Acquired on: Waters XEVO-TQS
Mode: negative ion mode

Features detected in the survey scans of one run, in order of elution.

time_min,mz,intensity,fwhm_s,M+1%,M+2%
6.21,124.067,1.7e6,87,-,-
6.26,119.265,1.6e6,21,-,-
6.26,498.823,1.3e6,21,-,-
6.26,451.134,1.0e6,63,-,-
6.26,128.037,1.0e6,37,-,-
6.26,479.363,9.3e5,13,-,-
6.26,147.244,9.2e5,26,-,-
6.30,154.990,1.6e6,47,-,-
6.30,194.940,1.4e6,16,-,-
6.30,282.582,1.4e6,55,-,-
6.30,195.132,1.2e6,66,-,-
6.30,214.786,1.1e6,16,-,-
6.30,194.555,9.5e5,29,-,-
6.30,212.993,9.4e5,16,-,-
6.30,450.878,9.1e5,40,-,-
6.34,119.009,2.6e6,40,-,-
6.34,450.302,2.5e6,21,-,-
6.34,478.211,2.1e6,97,-,-
6.34,477.763,2.0e6,90,-,-
6.34,449.661,1.6e6,79,-,-
6.34,180.087,1.3e6,32,-,-
6.34,449.597,1.3e6,32,-,-
6.34,398.515,8.5e5,16,-,-
6.39,172.916,2.7e6,34,-,-
6.39,172.980,2.4e6,29,-,-
6.39,59.979,1.6e6,16,-,-
6.39,283.926,1.2e6,29,-,-
6.39,196.668,9.8e5,18,-,-
6.39,201.086,9.8e5,18,-,-
6.39,194.812,8.7e5,24,-,-
6.43,194.748,1.7e6,18,-,-
6.43,450.942,1.5e6,66,-,-
6.43,137.128,1.4e6,55,-,-
6.43,284.118,1.2e6,34,-,-
6.43,156.847,8.7e5,40,-,-
6.47,62.091,5.8e6,82,-,-
6.47,61.707,4.9e6,87,-,-
6.47,62.219,4.3e6,66,-,-
6.47,450.430,3.1e6,74,-,-
6.47,478.403,2.0e6,13,-,-
6.47,196.860,1.9e6,37,-,-
6.47,197.052,1.2e6,32,-,-
6.47,217.475,1.2e6,26,-,-
6.47,283.734,9.7e5,26,-,-
6.47,479.235,8.5e5,29,-,-
6.47,220.932,8.1e5,13,-,-
6.47,478.723,7.9e5,18,-,-
6.52,478.339,2.4e6,21,-,-
6.52,62.283,2.3e6,71,-,-
6.52,255.630,2.3e6,29,-,-
6.52,450.366,2.1e6,18,-,-
6.52,197.180,1.4e6,29,-,-
6.52,166.066,1.2e6,24,-,-
6.52,137.256,1.2e6,26,-,-
6.52,450.750,1.0e6,29,-,-
6.52,264.849,9.3e5,11,-,-
6.56,178.486,3.4e6,16,-,-
6.56,172.532,1.6e6,29,-,-
6.56,398.771,1.3e6,29,-,-
6.56,156.783,1.1e6,21,-,-
6.56,127.524,1.0e6,18,-,-
6.56,232.967,9.0e5,16,-,-
6.61,233.031,2.6e6,13,-,-
6.61,147.051,2.1e6,18,-,-
6.61,146.603,1.5e6,42,-,-
6.61,233.224,1.5e6,21,-,-
6.61,154.798,1.3e6,42,-,-
6.61,179.831,1.1e6,16,-,-
6.61,256.078,1.0e6,50,-,-
6.65,62.027,5.8e6,84,-,-
6.65,172.724,2.6e6,69,-,-
6.65,173.172,2.1e6,29,-,-
6.65,450.622,1.8e6,97,-,-
6.65,62.347,1.3e6,24,-,-
6.65,253.069,9.6e5,13,-,-
6.69,61.515,5.3e6,21,-,-
6.69,173.236,2.8e6,11,-,-
6.69,450.045,2.6e6,24,-,-
6.69,172.596,2.4e6,18,-,-
6.69,173.044,2.2e6,32,-,-
6.69,255.566,1.8e6,16,-,-
6.69,136.872,1.6e6,42,-,-
6.69,118.753,1.3e6,45,-,-
6.69,256.142,9.3e5,16,-,-
6.69,399.027,8.1e5,34,-,-
6.74,61.771,4.7e6,95,-,-
6.74,211.009,1.8e6,21,-,-
6.74,211.329,1.6e6,18,-,-
6.74,217.795,1.6e6,18,-,-
6.74,200.637,1.6e6,97,-,-
6.74,200.958,1.3e6,24,-,-
6.74,125.860,1.1e6,16,-,-
6.74,232.903,1.1e6,34,-,-
6.78,61.899,6.8e6,18,-,-
6.78,172.852,2.5e6,16,-,-
6.78,178.422,1.4e6,16,-,-
6.78,154.926,1.2e6,32,-,-
6.78,255.886,1.1e6,24,-,-
6.83,196.732,2.2e6,34,-,-
6.87,264.977,2.8e6,24,-,-
6.87,265.169,1.8e6,21,-,-
6.87,136.808,1.7e6,13,-,-
6.87,293.209,1.7e6,26,-,-
6.87,125.796,1.5e6,53,-,-
6.91,70.543,1.1e7,16,-,-
6.91,230.727,9.8e6,16,-,-
6.91,253.390,8.3e6,18,-,-
6.91,70.479,7.6e6,16,-,-
6.91,231.175,7.1e6,13,-,-
6.91,230.663,6.8e6,13,-,-
6.91,192.891,6.4e6,16,-,-
6.91,116.000,6.1e6,16,-,-
6.91,192.635,5.7e6,16,-,-
6.91,115.936,5.5e6,16,-,-
6.91,115.808,5.3e6,16,-,-
6.91,192.699,5.0e6,13,-,-
6.91,115.872,5.0e6,18,-,-
6.91,253.454,4.6e6,24,-,-
6.91,94.808,4.4e6,37,-,-
6.91,95.128,4.2e6,24,-,-
6.91,192.571,4.2e6,16,-,-
6.91,268.626,4.1e6,18,-,-
6.91,268.754,4.1e6,13,-,-
6.91,384.623,3.8e6,16,-,-
6.91,116.256,3.7e6,18,-,-
6.91,215.170,3.2e6,18,-,-
6.91,290.776,3.0e6,13,-,-
6.91,192.443,2.9e6,13,-,-
6.91,385.008,2.9e6,13,-,-
6.91,265.105,2.8e6,21,-,-
6.91,384.431,2.8e6,21,-,-
6.91,270.546,2.4e6,16,-,-
6.91,197.116,2.3e6,24,-,-
6.91,308.829,2.2e6,24,-,-
6.91,95.320,2.0e6,13,-,-
6.91,175.797,1.8e6,13,-,-
6.91,390.577,1.7e6,29,-,-
6.91,136.936,1.3e6,40,-,-
6.91,309.277,1.2e6,13,-,-
6.96,115.424,1.0e7,16,-,-
6.96,193.019,7.5e6,13,-,-
6.96,230.983,7.0e6,16,-,-
6.96,456.767,6.0e6,16,-,-
6.96,270.739,5.8e6,16,-,-
6.96,214.722,5.8e6,21,-,-
6.96,456.831,5.6e6,11,-,-
6.96,116.128,5.5e6,16,-,-
6.96,116.064,5.4e6,16,-,-
6.96,456.511,5.3e6,16,-,-
6.96,115.680,4.8e6,13,-,-
6.96,95.064,4.5e6,21,-,-
6.96,95.000,4.4e6,24,-,-
6.96,215.106,4.2e6,18,-,-
6.96,215.042,4.0e6,21,-,-
6.96,253.902,4.0e6,13,-,-
6.96,270.867,3.8e6,18,-,-
6.96,215.234,3.5e6,13,-,-
6.96,269.138,3.4e6,13,-,-
6.96,268.562,3.4e6,13,-,-
6.96,268.690,3.3e6,13,-,-
6.96,270.418,3.2e6,13,-,-
6.96,214.658,3.2e6,24,-,-
6.96,384.688,3.2e6,13,-,-
6.96,253.710,3.2e6,13,-,-
6.96,211.073,2.5e6,26,-,-
6.96,94.488,2.5e6,18,-,-
6.96,116.320,2.5e6,16,-,-
6.96,268.434,2.4e6,16,-,-
6.96,269.202,2.3e6,18,-,-
6.96,252.301,2.3e6,16,-,-
6.96,217.987,2.2e6,18,-,-
6.96,175.605,2.1e6,13,-,-
6.96,175.669,2.0e6,13,-,-
6.96,292.953,1.9e6,16,-,-
6.96,217.539,1.9e6,34,-,-
6.96,269.266,1.9e6,13,-,-
6.96,264.657,1.8e6,18,-,-
6.96,293.145,1.7e6,40,-,-
6.96,390.449,1.6e6,26,-,-
6.96,176.950,1.5e6,13,-,-
7.00,230.791,7.7e6,16,-,-
7.00,130.982,7.3e6,13,-,-
7.00,456.703,6.5e6,16,-,-
7.00,214.786,5.9e6,21,-,-
7.00,456.575,5.7e6,11,-,-
7.00,456.639,5.5e6,11,-,-
7.00,268.882,5.4e6,13,-,-
7.00,214.914,5.1e6,40,-,-
7.00,457.087,5.1e6,18,-,-
7.00,115.616,4.8e6,13,-,-
7.00,116.192,4.1e6,18,-,-
7.00,308.893,3.4e6,16,-,-
7.00,131.302,3.2e6,11,-,-
7.00,308.509,3.0e6,13,-,-
7.00,268.370,2.9e6,11,-,-
7.00,293.017,2.8e6,16,-,-
7.00,309.085,2.8e6,16,-,-
7.00,174.325,2.8e6,11,-,-
7.00,309.213,2.8e6,11,-,-
7.00,270.482,2.5e6,16,-,-
